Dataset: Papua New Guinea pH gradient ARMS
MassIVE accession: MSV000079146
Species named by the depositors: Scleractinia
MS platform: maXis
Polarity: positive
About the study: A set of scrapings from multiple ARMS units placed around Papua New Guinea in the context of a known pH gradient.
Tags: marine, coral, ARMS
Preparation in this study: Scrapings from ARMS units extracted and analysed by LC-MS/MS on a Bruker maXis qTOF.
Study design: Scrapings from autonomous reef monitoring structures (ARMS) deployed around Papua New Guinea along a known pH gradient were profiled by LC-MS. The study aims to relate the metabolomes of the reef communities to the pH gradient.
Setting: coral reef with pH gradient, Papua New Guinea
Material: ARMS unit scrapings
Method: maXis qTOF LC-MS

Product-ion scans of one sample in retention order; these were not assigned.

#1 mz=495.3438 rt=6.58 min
strong (>30%): 327.229 495.345
medium (5-30%): 328.233 329.243 355.225 409.295 410.298 411.285 412.288
weak (<5%): 104.108

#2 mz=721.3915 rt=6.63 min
strong (>30%): 721.394
medium (5-30%): 229.170 319.143 367.238 371.219 373.156 388.235 422.367 515.334 543.302

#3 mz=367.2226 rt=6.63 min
strong (>30%): 95.086 174.126 347.256 348.256 365.266
medium (5-30%): 119.086 123.117 135.082 159.107 289.293

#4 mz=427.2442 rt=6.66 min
strong (>30%): 313.205 367.226 371.157
medium (5-30%): 131.005 145.097 147.025 158.993 159.120 219.026 368.224

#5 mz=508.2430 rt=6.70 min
strong (>30%): 448.222 450.225 508.247
medium (5-30%): 104.107 189.065 339.287 369.235 449.229 451.215 493.324

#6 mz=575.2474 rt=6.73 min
strong (>30%): 307.100 309.116 325.111 327.129
medium (5-30%): 295.098 310.119 323.092 326.116 328.127 573.375

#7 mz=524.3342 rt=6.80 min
strong (>30%): 104.107 184.074 382.233 409.236 506.324 507.329 524.334
medium (5-30%): 185.075 451.246 481.319

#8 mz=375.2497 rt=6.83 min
strong (>30%): 375.252
medium (5-30%): 128.065 142.075 149.132 189.031 211.108 224.074 258.052 289.107 316.137

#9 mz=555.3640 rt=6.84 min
strong (>30%): 553.352 555.367
medium (5-30%): 184.073 259.166 275.165 493.324 495.343 496.355 497.353 552.359

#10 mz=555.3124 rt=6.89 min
strong (>30%): 553.350 555.315
medium (5-30%): 289.150 307.155 327.131 379.284 493.327 494.325 495.343 553.425

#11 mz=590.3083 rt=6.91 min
strong (>30%): 470.263 530.287 531.288 590.311
medium (5-30%): 115.072 203.053 251.722 410.259 471.269 507.303

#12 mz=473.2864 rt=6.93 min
strong (>30%): 473.288
medium (5-30%): 109.103 119.086 187.145 195.170 313.210 411.286 455.275 456.284 457.301

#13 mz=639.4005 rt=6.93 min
strong (>30%): 367.219 639.402
medium (5-30%): 285.114 467.294 485.307 486.309 503.310 605.093 621.391 636.376

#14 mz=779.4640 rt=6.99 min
strong (>30%): 401.229 429.842
medium (5-30%): 220.115 325.235 402.239 403.281 427.859 430.289 431.842 444.307

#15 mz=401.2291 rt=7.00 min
strong (>30%): 401.229
medium (5-30%): 109.066 117.040 135.050 143.087 172.128 211.106 212.140 256.166 399.312

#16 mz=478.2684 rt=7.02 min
strong (>30%): 442.295
medium (5-30%): 443.299 478.271
weak (<5%): 109.068 193.117 372.255 432.159 443.670 444.302 445.992

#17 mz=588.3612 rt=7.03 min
strong (>30%): 588.366
medium (5-30%): 315.132 316.133 335.197 419.250 420.253 543.228 549.279 585.409 586.384

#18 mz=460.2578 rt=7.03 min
strong (>30%): 460.260
medium (5-30%): 119.088 128.066 175.110 192.137 193.115 212.101 213.084 230.109
weak (<5%): 266.168

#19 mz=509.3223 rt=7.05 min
strong (>30%): 509.327
medium (5-30%): 104.108 217.106 256.224 383.330 421.272 449.304 465.329 467.321 507.315

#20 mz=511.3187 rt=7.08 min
strong (>30%): 453.257 509.325 511.321
medium (5-30%): 220.933 236.146 267.146 310.320 311.187 393.244 496.405

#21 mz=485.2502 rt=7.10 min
strong (>30%): 109.100 135.079 161.130 187.109 283.204 323.195 383.218
medium (5-30%): 201.123 265.194 485.248

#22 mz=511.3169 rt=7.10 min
strong (>30%): 409.231 509.324
medium (5-30%): 174.092 221.057 247.130 392.190 393.245 423.237 447.100 470.251

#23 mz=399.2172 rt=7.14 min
strong (>30%): 157.999 159.008
medium (5-30%): 161.006 161.099 183.121 218.918 311.136 313.177 314.190 399.215

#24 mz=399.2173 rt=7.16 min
strong (>30%): 159.008
medium (5-30%): 125.063 158.000 165.092 199.140 263.205 273.112 312.175 313.180 314.183

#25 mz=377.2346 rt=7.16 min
strong (>30%): 105.001 119.017
medium (5-30%): 106.995 122.103 159.118 160.965 163.144 184.084 253.066 323.886

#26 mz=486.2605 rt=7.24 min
strong (>30%): 486.261
medium (5-30%): 119.089 151.080 161.134 173.106 178.127 219.109 223.000 369.281 441.219

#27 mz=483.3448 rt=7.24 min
strong (>30%): 177.085 197.133 253.202 326.009 359.225 411.219 415.247 441.226 481.365 483.344

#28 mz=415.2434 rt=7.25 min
strong (>30%): 415.246
medium (5-30%): 109.100 121.062 147.119 160.065 176.995 209.132 274.004 313.205 367.169

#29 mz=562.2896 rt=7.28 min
strong (>30%): 332.185 502.272 562.295
medium (5-30%): 325.108 333.188 384.226 466.294 484.250 503.273 504.271

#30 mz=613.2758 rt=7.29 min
strong (>30%): 201.163 613.277
medium (5-30%): 142.943 203.076 297.185 319.154 324.140 544.351 611.298 611.356

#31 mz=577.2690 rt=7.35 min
strong (>30%): 495.347
medium (5-30%): 306.120 350.235 479.341 480.365 495.425 496.348 497.359 539.372 575.407

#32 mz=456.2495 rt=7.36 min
strong (>30%): 456.250
medium (5-30%): 95.085 135.117 159.115 161.129 173.133 199.150 253.192 267.169 424.206

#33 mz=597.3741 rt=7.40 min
strong (>30%): 477.332 537.354 538.360 553.277
medium (5-30%): 478.338 479.333 517.322 535.360 554.282 579.250

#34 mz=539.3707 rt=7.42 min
strong (>30%): 539.371
medium (5-30%): 259.165 260.168 479.351 480.355
weak (<5%): 243.173 245.152 481.314 497.357 537.357

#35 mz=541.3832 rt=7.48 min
strong (>30%): 539.369 541.386
medium (5-30%): 217.103 259.167 347.198 369.338 479.350 481.365 482.367 538.363

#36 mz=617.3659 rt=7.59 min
strong (>30%): 617.367
medium (5-30%): 121.100 133.101 156.174 174.137 341.176 534.320 558.369 574.250 599.361

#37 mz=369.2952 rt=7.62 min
strong (>30%): 133.100 369.297
medium (5-30%): 120.102 131.085 157.100 168.932 173.137 180.074 304.111 325.331

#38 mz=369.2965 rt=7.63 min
strong (>30%): 369.297
medium (5-30%): 116.058 121.124 123.084 123.132 136.069 173.103 188.153 285.175 321.212

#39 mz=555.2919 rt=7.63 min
strong (>30%): 407.254 435.248 495.273 496.276 553.330 555.288
medium (5-30%): 408.258 436.246 485.223 552.337

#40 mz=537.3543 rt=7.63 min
strong (>30%): 537.354
medium (5-30%): 477.334 478.335
weak (<5%): 161.132 231.137 273.197 292.188 457.257 479.347 535.333

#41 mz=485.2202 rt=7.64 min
strong (>30%): 116.992 167.100 191.109 255.138 297.131 318.198 372.829 391.296 437.229 483.366

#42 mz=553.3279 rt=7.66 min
strong (>30%): 553.331
medium (5-30%): 149.052 173.133 205.157 209.150 347.192 495.273 522.256 550.252 551.273

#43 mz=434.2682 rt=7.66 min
strong (>30%): 105.071 133.101 402.242 403.243 420.251
medium (5-30%): 109.102 217.154 255.173 292.134 421.256

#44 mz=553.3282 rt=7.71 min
strong (>30%): 299.197 553.331
medium (5-30%): 132.101 217.160 250.187 487.321 493.324 495.273 509.287 551.322

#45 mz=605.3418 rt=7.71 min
strong (>30%): 537.355 538.357
medium (5-30%): 179.032 299.189 325.941 329.204 330.173 377.205 493.425 539.359

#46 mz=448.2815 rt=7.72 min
strong (>30%): 156.078 202.083 287.195 448.282
medium (5-30%): 95.088 203.087 288.201 293.171 311.184 438.236

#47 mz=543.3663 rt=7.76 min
strong (>30%): 483.345 543.368
medium (5-30%): 200.951 293.183 311.188 473.301 484.349 485.281 540.366 541.380

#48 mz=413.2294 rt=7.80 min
strong (>30%): 119.085 145.099 147.116 159.116 161.094 171.117 177.163 187.114 311.198 367.195

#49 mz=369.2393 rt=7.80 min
strong (>30%): 97.966 105.000 133.028 145.101 159.118 253.080 367.190
medium (5-30%): 109.105 119.986 202.169

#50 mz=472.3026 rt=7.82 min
strong (>30%): 412.282 472.300
medium (5-30%): 123.037 135.115 315.229 371.192 400.319 411.344 413.284 415.236

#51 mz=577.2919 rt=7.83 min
strong (>30%): 307.130
medium (5-30%): 263.128 293.151 294.158 308.134 373.210 419.385 559.300 560.300 577.290

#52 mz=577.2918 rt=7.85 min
strong (>30%): 293.155 307.129
medium (5-30%): 143.080 153.093 285.225 289.117 308.131 479.288 481.362 535.331

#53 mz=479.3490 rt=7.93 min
strong (>30%): 327.229 479.350
medium (5-30%): 328.231 465.365
weak (<5%): 116.075 191.102 243.133 329.237 461.332 462.336

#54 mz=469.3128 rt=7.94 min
strong (>30%): 469.313
medium (5-30%): 195.100 210.135 304.204 400.258 467.317
weak (<5%): 145.107 219.984 268.180 399.224

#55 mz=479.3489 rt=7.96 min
strong (>30%): 327.231 479.350
medium (5-30%): 179.082 255.173 325.213 328.232 337.205 365.227 437.366 465.368

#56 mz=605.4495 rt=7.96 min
strong (>30%): 325.211 591.265
medium (5-30%): 326.218 523.337 559.235 603.382
weak (<5%): 226.952 515.245 522.338 531.251

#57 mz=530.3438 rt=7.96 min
strong (>30%): 470.322 530.347
medium (5-30%): 325.210 373.258 433.294 438.297 438.416 439.308 471.332 498.314

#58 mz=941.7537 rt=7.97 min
strong (>30%): 481.362 483.380 484.383
medium (5-30%): 226.946 361.208 435.194 482.369 483.314 485.390 485.396

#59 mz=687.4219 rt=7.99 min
strong (>30%): 687.421
medium (5-30%): 286.983 311.121 369.209 375.224 480.178 545.755 653.225 669.333 685.327

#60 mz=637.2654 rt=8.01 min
strong (>30%): 559.236 587.224 619.256 620.262 635.415 637.273
medium (5-30%): 226.947 515.314 560.238 621.271

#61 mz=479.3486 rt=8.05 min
strong (>30%): 327.229 479.349
medium (5-30%): 328.233 329.231 405.072 461.341 462.344
weak (<5%): 131.046 175.108 258.158

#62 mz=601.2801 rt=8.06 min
strong (>30%): 329.109 521.325 522.330
medium (5-30%): 158.960 180.008 283.152 313.207 315.128 375.248 523.332

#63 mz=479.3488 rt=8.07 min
strong (>30%): 327.228 328.235 479.351
medium (5-30%): 173.091 329.237 437.304 461.338
weak (<5%): 230.162 283.168 462.333

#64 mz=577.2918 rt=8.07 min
strong (>30%): 307.130
medium (5-30%): 131.083 133.068 293.152 308.136 325.205 419.379 420.400 477.264 577.291

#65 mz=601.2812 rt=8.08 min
strong (>30%): 313.220 329.114 519.350 521.324 522.330
medium (5-30%): 221.078 262.915 315.130 479.346 523.317

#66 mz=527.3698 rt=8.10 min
strong (>30%): 527.373
medium (5-30%): 109.099 135.008 185.098 200.952 225.166 315.916 325.220 329.234 336.777

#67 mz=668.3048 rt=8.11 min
strong (>30%): 339.290 668.309
medium (5-30%): 161.082 200.954 275.122 316.132 335.227 380.227 553.275 603.450

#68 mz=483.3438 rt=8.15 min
strong (>30%): 483.345
medium (5-30%): 162.136 175.156 181.127 313.208 326.699 327.199 433.178 480.343 481.364

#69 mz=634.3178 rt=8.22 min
strong (>30%): 226.954 364.231 550.252 581.245 634.318
medium (5-30%): 109.101 319.236 517.346 525.177 582.259

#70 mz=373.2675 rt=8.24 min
strong (>30%): 373.271
medium (5-30%): 104.989 121.103 124.119 168.939 191.031 203.047 282.282 289.201 324.273

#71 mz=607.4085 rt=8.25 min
strong (>30%): 200.952 401.253 550.258 607.408
medium (5-30%): 137.083 293.158 362.160 604.355 605.421 605.461

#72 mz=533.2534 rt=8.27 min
strong (>30%): 515.244 533.257
medium (5-30%): 222.086 262.920 281.093 348.301 395.258 465.250 516.254 518.237

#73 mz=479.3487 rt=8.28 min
strong (>30%): 479.351
weak (<5%): 121.067 139.983 244.173 381.341 411.302 421.302 439.322 476.277 477.385

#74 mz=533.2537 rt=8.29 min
strong (>30%): 515.246 516.247 533.255
medium (5-30%): 223.113 487.244 514.236 517.240 518.228 531.242 531.379

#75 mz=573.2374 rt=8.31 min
strong (>30%): 491.311 492.314
medium (5-30%): 301.216 317.187 421.268 423.250 424.257 448.317 493.322 571.232

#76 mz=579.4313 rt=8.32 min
strong (>30%): 301.210
medium (5-30%): 193.113 218.070 223.907 229.197 265.097 302.212 307.137 377.286 577.439

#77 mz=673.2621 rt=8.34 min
strong (>30%): 671.512 673.263
medium (5-30%): 181.085 197.977 226.945 339.033 405.211 438.189 657.411 671.477

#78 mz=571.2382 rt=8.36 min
strong (>30%): 491.313 492.318
medium (5-30%): 314.192 315.131 421.274 423.251 424.251 425.260 447.322 571.233

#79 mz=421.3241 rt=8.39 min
strong (>30%): 379.314 421.325
medium (5-30%): 91.056 215.138 277.156 336.280 337.270 380.312 381.240 391.244

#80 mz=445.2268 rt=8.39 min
strong (>30%): 377.246
medium (5-30%): 123.112 145.101 173.022 175.070 239.112 244.099 299.144 307.190 378.243

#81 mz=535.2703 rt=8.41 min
strong (>30%): 535.268
medium (5-30%): 194.937 235.140 328.239 397.318 469.357 488.208 507.277 532.434 533.430

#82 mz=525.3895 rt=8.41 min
strong (>30%): 465.368 525.386
medium (5-30%): 194.118 218.029 245.085 255.185 259.142 307.141 463.355 523.397

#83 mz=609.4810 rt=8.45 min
strong (>30%): 327.229
medium (5-30%): 125.104 200.948 290.164 293.167 328.235 329.242 336.922 339.198 607.416

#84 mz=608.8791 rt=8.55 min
strong (>30%): 200.949 293.155 336.930 341.203
medium (5-30%): 250.149 291.138 307.119 327.233 346.280 362.933

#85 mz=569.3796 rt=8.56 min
strong (>30%): 569.383
medium (5-30%): 135.057 159.112 181.163 226.953 231.136 278.924 509.359 510.366 511.362

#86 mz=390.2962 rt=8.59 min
strong (>30%): 390.302
medium (5-30%): 109.099 137.007 145.096 183.119 333.186 336.204 348.176 361.245 366.240

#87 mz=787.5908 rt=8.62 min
strong (>30%): 226.951 787.597
medium (5-30%): 200.949 216.935 336.945 353.237 378.913 386.254 446.903 447.909

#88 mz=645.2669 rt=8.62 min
strong (>30%): 373.236 643.481 645.265
medium (5-30%): 125.019 158.964 312.069 336.927 625.333 642.395 643.280

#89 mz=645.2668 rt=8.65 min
strong (>30%): 645.268
medium (5-30%): 226.952 262.192 293.151 373.250 538.224 585.249 613.241 642.389 643.417

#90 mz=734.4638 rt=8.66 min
strong (>30%): 224.109 634.396 652.406 653.405 684.427 685.435 716.449
medium (5-30%): 226.949 288.914 686.423

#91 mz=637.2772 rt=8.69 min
strong (>30%): 158.961 226.949 517.331 635.394 637.283
medium (5-30%): 142.938 144.931 154.129 518.327 635.289

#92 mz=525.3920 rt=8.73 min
strong (>30%): 465.367 525.392
medium (5-30%): 135.110 142.935 161.134 169.032 203.177 288.920 437.307 466.378

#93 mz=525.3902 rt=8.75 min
strong (>30%): 525.392
medium (5-30%): 465.370 466.372 467.382
weak (<5%): 123.121 233.207 239.054 241.207 482.815 522.598

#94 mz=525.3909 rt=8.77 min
strong (>30%): 465.371 525.393
medium (5-30%): 109.105 135.115 226.949 238.959 293.141 400.913 455.069 466.375

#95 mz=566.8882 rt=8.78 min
strong (>30%): 226.949
medium (5-30%): 149.130 158.965 227.963 294.932 327.341 336.912 349.235 362.907 511.321

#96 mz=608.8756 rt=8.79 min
strong (>30%): 200.952 307.132 336.928 341.210
medium (5-30%): 267.761 270.981 293.153 404.913 513.339 576.391

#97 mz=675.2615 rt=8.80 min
strong (>30%): 200.953 336.928 407.135 675.268
medium (5-30%): 226.947 264.139 448.921 574.193 650.946 651.266

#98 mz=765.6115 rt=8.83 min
strong (>30%): 226.956 282.147 362.937 763.533 765.623
medium (5-30%): 204.086 227.960 461.377 596.396 761.599

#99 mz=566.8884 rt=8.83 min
strong (>30%): 226.950
medium (5-30%): 158.964 210.054 223.107 227.942 229.085 261.136 277.175 294.941 343.205

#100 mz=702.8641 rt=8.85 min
strong (>30%): 226.950 637.271
medium (5-30%): 188.797 197.076 259.905 327.163 362.917 379.329 578.313 638.246

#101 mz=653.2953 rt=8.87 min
strong (>30%): 566.289 567.294 653.301
medium (5-30%): 200.950 226.953 377.201 535.344 565.288 593.267 623.288

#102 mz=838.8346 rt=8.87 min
strong (>30%): 226.952 362.925 363.929 430.911
medium (5-30%): 294.944 317.138 351.167 498.889 581.454 635.320

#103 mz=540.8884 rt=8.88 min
strong (>30%): 200.951
medium (5-30%): 46.069 158.958 181.080 187.139 191.108 226.944 267.055 314.203 482.352

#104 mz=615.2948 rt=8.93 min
strong (>30%): 535.341
medium (5-30%): 199.113 242.974 287.238 446.414 477.303 479.074 536.342 613.374 613.426

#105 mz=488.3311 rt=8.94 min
strong (>30%): 200.949 488.331
medium (5-30%): 158.967 217.936 235.088 284.993 336.931 352.944 447.310 465.348

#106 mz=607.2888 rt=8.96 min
strong (>30%): 200.953 607.296
medium (5-30%): 201.953 226.947 287.128 329.234 349.272 459.240 531.337 605.276

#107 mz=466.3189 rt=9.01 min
strong (>30%): 466.322
medium (5-30%): 95.088 158.964 164.154 223.118 226.946 293.157 329.248 401.255 426.335

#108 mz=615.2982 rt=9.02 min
strong (>30%): 535.342 536.349 547.333
medium (5-30%): 200.950 217.104 343.021 522.340 533.316 542.517 597.349

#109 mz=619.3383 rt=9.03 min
strong (>30%): 619.340
medium (5-30%): 200.951 242.925 280.895 293.150 310.920 337.218 349.179 617.364 617.435

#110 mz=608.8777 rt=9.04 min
strong (>30%): 200.952 226.949 307.127 547.266 607.290
medium (5-30%): 285.010 300.284 548.141 548.260 588.452

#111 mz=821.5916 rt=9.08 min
strong (>30%): 226.951 821.592
medium (5-30%): 158.966 200.954 381.192 411.113 430.091 472.897 498.898 712.359

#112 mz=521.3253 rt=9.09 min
strong (>30%): 142.937 521.321
medium (5-30%): 143.004 158.961 184.902 193.084 237.111 288.109 386.256 519.344

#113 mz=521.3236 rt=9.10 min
strong (>30%): 142.938 521.324
medium (5-30%): 144.062 162.943 200.977 243.148 315.127 317.130 336.188 460.377

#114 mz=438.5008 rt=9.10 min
strong (>30%): 438.502
medium (5-30%): 124.863 173.080 215.252 217.125 242.292 245.123 355.247 373.236 401.813

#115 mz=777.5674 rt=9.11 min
strong (>30%): 777.573
medium (5-30%): 226.948 362.932 366.978 440.906 457.865 509.297 540.901 643.411 708.366

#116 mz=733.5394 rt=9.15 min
strong (>30%): 393.296 733.544
medium (5-30%): 158.966 216.926 226.948 393.899 394.305 395.350 399.219 657.487

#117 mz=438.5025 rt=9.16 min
strong (>30%): 438.505
medium (5-30%): 99.056 109.064 142.077 159.114 233.222 305.154 371.166 423.326 436.323

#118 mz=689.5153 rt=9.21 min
strong (>30%): 689.519
medium (5-30%): 158.966 216.921 226.946 280.881 294.864 384.842 472.911 607.268 609.016
